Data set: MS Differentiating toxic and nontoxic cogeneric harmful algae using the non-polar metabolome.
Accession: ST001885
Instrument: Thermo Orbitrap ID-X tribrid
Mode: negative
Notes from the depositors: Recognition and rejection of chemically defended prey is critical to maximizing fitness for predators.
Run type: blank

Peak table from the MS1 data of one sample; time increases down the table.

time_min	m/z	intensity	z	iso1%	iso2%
3.11	420.992	5.7e4	-	-	-
3.11	627.045	5.6e4	-	-	-
3.11	545.026	5.4e4	-	-	-
3.11	296.997	5.4e4	-	-	-
3.11	365.024	5.1e4	-	-	-
3.11	495.029	5.1e4	-	-	-
3.11	532.867	5.0e4	-	-	-
3.11	627.008	5.0e4	-	-	-
3.11	673.030	5.0e4	-	-	-
3.11	400.169	4.9e4	-	-	-
3.11	174.827	4.8e4	-	-	-
3.11	535.002	4.7e4	-	-	-
3.11	663.026	4.6e4	-	-	-
3.11	286.996	4.6e4	-	-	-
3.11	535.474	4.6e4	-	-	-
3.11	575.052	4.4e4	-	-	-
3.11	831.482	4.3e4	-	-	-
3.11	649.011	4.3e4	-	-	-
3.11	641.061	4.2e4	-	-	-
3.11	595.082	4.2e4	-	-	-
3.12	158.978	1.1e5	-	-	-
3.12	419.032	1.1e5	-	-	-
3.12	532.140	9.6e4	-	-	-
3.12	345.104	9.5e4	-	-	-
3.12	403.164	9.4e4	-	-	-
3.12	1243.744	9.2e4	-	-	-
3.12	483.009	8.6e4	-	-	-
3.12	226.966	8.0e4	-	-	-
3.12	200.859	7.7e4	-	-	-
3.12	413.005	7.2e4	-	-	-
3.12	561.036	7.0e4	-	-	-
3.12	597.079	6.3e4	-	-	-
3.12	609.400	6.2e4	-	-	-
3.12	264.991	6.2e4	-	-	-
3.12	534.137	6.0e4	-	-	-
3.12	399.009	5.9e4	-	-	-
3.12	481.013	5.5e4	-	-	-
3.12	547.059	5.3e4	-	-	-
3.12	583.001	5.1e4	-	-	-
3.12	182.859	5.1e4	-	-	-
3.12	301.010	5.1e4	-	-	-
3.12	584.997	5.1e4	-	-	-
3.12	511.041	4.9e4	-	-	-
3.12	645.035	4.8e4	-	-	-
3.12	448.987	4.8e4	-	-	-
3.12	681.016	4.7e4	-	-	-
3.12	380.999	4.7e4	-	-	-
3.12	395.015	4.7e4	-	-	-
3.12	549.490	4.6e4	-	-	-
3.12	477.018	4.5e4	-	-	-
3.12	231.005	4.2e4	-	-	-
3.12	531.011	4.1e4	-	-	-
3.12	363.008	4.1e4	-	-	-
3.13	451.039	7.6e4	-	-	-
3.13	530.142	5.7e4	-	-	-
3.13	519.165	5.7e4	-	-	-
3.13	399.026	5.6e4	-	-	-
3.13	295.001	5.1e4	-	-	-
3.13	733.029	5.0e4	-	-	-
3.13	472.917	4.9e4	-	-	-
3.13	661.067	4.7e4	-	-	-
3.13	321.017	4.6e4	-	-	-
3.13	807.046	4.4e4	-	-	-
3.13	595.002	4.3e4	-	-	-
3.13	297.017	4.3e4	-	-	-
3.13	375.008	4.2e4	-	-	-
3.13	262.993	4.2e4	-	-	-
3.13	763.020	4.1e4	-	-	-
3.13	499.004	4.1e4	-	-	-
3.13	747.045	4.0e4	-	-	-
3.14	658.143	1.0e5	-	-	-
3.14	483.045	7.2e4	-	-	-
3.14	631.040	7.0e4	3	83	-
3.14	577.011	6.5e4	-	-	-
3.14	533.006	6.5e4	-	-	-
3.14	367.019	6.4e4	-	-	-
3.14	404.929	6.2e4	-	-	-
3.14	262.995	6.1e4	-	-	-
3.14	272.997	5.7e4	-	-	-
3.14	479.034	5.6e4	-	-	-
3.14	725.043	5.4e4	-	-	-
3.14	307.002	5.4e4	-	-	-
3.14	339.006	5.3e4	-	-	-
3.14	510.883	5.3e4	-	-	-
3.14	513.020	5.3e4	-	-	-
3.14	559.020	5.1e4	-	-	-
3.14	641.043	4.8e4	-	-	-
3.14	550.997	4.7e4	-	-	-
3.14	316.986	4.3e4	-	-	-
3.14	377.004	4.3e4	-	-	-
3.14	540.905	4.3e4	-	-	-
3.14	729.018	4.2e4	-	-	-
3.14	659.072	4.1e4	-	-	-
3.15	408.991	8.1e4	-	-	-
3.15	294.950	6.7e4	-	-	-
3.15	545.006	5.1e4	-	-	-
3.15	223.020	4.8e4	-	-	-
3.15	805.013	4.4e4	-	-	-
3.15	379.020	4.1e4	-	-	-
3.15	789.056	4.0e4	-	-	-
3.16	341.145	4.4e4	-	-	-
3.18	301.010	4.4e4	-	-	-
3.19	475.368	9.3e4	-	-	-
3.19	447.027	8.1e4	-	-	-
3.19	368.998	7.0e4	-	-	-
3.19	356.998	5.8e4	-	-	-
3.19	693.036	5.7e4	-	-	-
3.19	298.996	5.7e4	-	-	-
3.19	1366.979	5.0e4	-	-	-
3.19	1466.974	4.9e4	-	-	-
3.19	545.043	4.7e4	-	-	-
3.19	657.055	4.7e4	-	-	-
3.20	459.330	1.0e5	-	-	-
3.20	269.002	6.3e4	-	-	-
3.20	236.979	6.0e4	-	-	-
3.20	527.016	5.6e4	-	-	-
3.20	347.013	4.3e4	-	-	-
3.20	485.330	4.2e4	-	-	-
3.21	1226.538	6.5e4	-	-	-
3.21	240.060	6.3e4	-	-	-
3.21	605.004	6.0e4	-	-	-
3.21	779.658	5.2e4	-	-	-
3.21	354.999	4.3e4	-	-	-
3.21	459.028	4.3e4	-	-	-
3.21	691.020	4.1e4	-	-	-
3.21	362.988	4.0e4	-	-	-
3.21	223.029	9.7e4	-	-	-
3.21	165.041	5.9e4	-	-	-
3.21	241.057	4.4e4	-	-	-
3.21	287.013	4.0e4	-	-	-
3.22	991.193	1.1e5	1	84	67
3.22	903.213	8.1e4	1	70	59
3.22	509.401	7.6e4	-	-	-
3.22	218.989	6.7e4	-	-	-
3.22	989.211	6.1e4	-	-	-
3.22	336.993	5.4e4	-	-	-
3.24	356.998	6.9e4	-	-	-
3.28	464.998	4.9e4	-	-	-
3.28	458.989	4.3e4	-	-	-
3.29	368.999	6.5e4	-	-	-
3.29	884.551	5.3e4	-	-	-
3.29	593.082	5.1e4	-	-	-
3.30	383.014	5.5e4	-	-	-
3.30	331.002	4.5e4	-	-	-
3.32	218.989	6.6e4	-	-	-
3.32	401.005	6.4e4	-	-	-
3.32	633.018	4.2e4	-	-	-
3.32	344.997	4.0e4	-	-	-
3.33	351.008	7.8e4	-	-	-
3.33	471.292	4.1e4	-	-	-
3.34	339.008	5.6e4	-	-	-
3.34	711.027	5.2e4	-	-	-
3.36	173.436	4.8e4	-	-	-
3.37	266.987	4.7e4	-	-	-
3.37	379.000	4.3e4	-	-	-
3.38	623.033	4.3e4	-	-	-
3.39	553.390	6.7e4	-	-	-
3.39	213.015	5.7e4	-	-	-
3.39	609.017	4.4e4	-	-	-
3.39	354.983	4.4e4	-	-	-
3.40	173.435	7.5e4	-	-	-
3.40	173.926	5.7e4	-	-	-
3.40	433.048	5.7e4	-	-	-
3.40	691.542	5.4e4	-	-	-
3.40	656.885	5.2e4	-	-	-
3.40	223.020	4.8e4	-	-	-
3.40	541.031	4.3e4	-	-	-
3.40	404.929	4.1e4	-	-	-
3.41	563.032	6.4e4	-	-	-
3.41	401.005	6.4e4	-	-	-
3.41	298.996	4.7e4	-	-	-
3.41	331.002	4.3e4	-	-	-
3.41	514.894	4.3e4	-	-	-
3.41	479.014	4.2e4	-	-	-
3.41	627.045	4.0e4	-	-	-
3.42	588.897	8.5e4	-	-	-
3.42	445.012	7.5e4	-	-	-
3.42	368.999	7.0e4	-	-	-
3.42	724.872	4.8e4	-	-	-
3.42	265.011	4.4e4	-	-	-
3.42	289.008	4.4e4	-	-	-
3.42	591.026	4.2e4	-	-	-
3.42	396.891	4.0e4	-	-	-
3.43	218.988	6.2e4	-	-	-
3.43	182.989	5.9e4	-	-	-
3.43	333.018	5.8e4	-	-	-
3.43	286.993	5.5e4	-	-	-
3.43	310.931	5.0e4	-	-	-
3.43	679.020	4.9e4	-	-	-
3.43	515.052	4.8e4	-	-	-
3.43	411.026	4.4e4	-	-	-
3.43	310.996	4.3e4	-	-	-
3.43	477.018	4.1e4	-	-	-
3.44	194.989	9.7e4	-	-	-
3.44	319.002	5.4e4	-	-	-
3.44	255.027	4.1e4	-	-	-
3.45	937.219	9.4e4	1	73	42
3.45	244.986	9.3e4	-	-	-
3.45	453.018	5.9e4	-	-	-
3.45	511.021	5.3e4	-	-	-
